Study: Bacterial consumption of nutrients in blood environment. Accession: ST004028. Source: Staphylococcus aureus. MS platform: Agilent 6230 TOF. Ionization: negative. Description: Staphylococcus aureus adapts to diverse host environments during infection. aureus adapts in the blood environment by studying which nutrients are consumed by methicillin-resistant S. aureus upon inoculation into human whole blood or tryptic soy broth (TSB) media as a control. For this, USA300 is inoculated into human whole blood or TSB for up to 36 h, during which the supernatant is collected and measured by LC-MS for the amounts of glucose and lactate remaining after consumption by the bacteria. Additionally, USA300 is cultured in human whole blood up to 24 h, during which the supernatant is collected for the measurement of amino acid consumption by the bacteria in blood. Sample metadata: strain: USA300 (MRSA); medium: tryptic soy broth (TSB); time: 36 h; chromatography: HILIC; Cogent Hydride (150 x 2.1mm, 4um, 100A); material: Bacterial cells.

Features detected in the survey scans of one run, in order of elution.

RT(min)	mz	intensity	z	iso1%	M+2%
11.64	672.337	1.6e4	-	-	-
11.64	192.035	1.5e4	-	-	-
11.64	612.332	1.5e4	1	39	-
11.64	554.297	1.4e4	-	-	-
11.64	475.234	1.4e4	-	-	-
11.64	314.133	1.3e4	-	-	-
11.64	469.209	1.1e4	-	-	-
11.64	497.302	1.1e4	-	-	-
11.64	1156.634	1.1e4	1	78	-
11.64	238.931	9.6e3	-	-	-
11.64	552.278	9.5e3	-	-	-
11.64	553.278	9.1e3	-	-	-
11.64	673.350	7.8e3	-	-	-
11.64	217.119	7.7e3	-	-	-
11.64	469.266	7.7e3	-	-	-
11.64	401.215	7.1e3	-	-	-
11.64	578.301	6.7e3	-	-	-
11.64	536.260	6.6e3	-	-	-
11.64	653.382	6.2e3	-	-	-
11.64	599.337	6.0e3	-	-	-
11.65	360.138	3.4e4	-	-	-
11.65	650.352	3.1e4	1	40	20
11.65	470.220	2.0e4	-	-	-
11.65	358.206	9.6e3	-	-	-
11.65	577.305	9.5e3	-	-	-
11.65	306.918	9.2e3	-	-	-
11.65	419.164	8.9e3	-	-	-
11.65	357.136	8.8e3	-	-	-
11.65	341.217	8.3e3	-	-	-
11.65	580.334	7.4e3	-	-	-
11.65	439.200	6.9e3	-	-	-
11.65	694.323	6.1e3	-	-	-
11.67	225.096	1.4e4	-	-	-
11.67	493.254	1.3e4	1	44	-
11.67	317.179	1.1e4	-	-	-
11.67	472.217	9.0e3	-	-	-
11.67	560.227	8.5e3	-	-	-
11.67	136.988	7.9e3	-	-	-
11.67	217.056	7.7e3	-	-	-
11.69	448.232	3.5e4	1	30	38
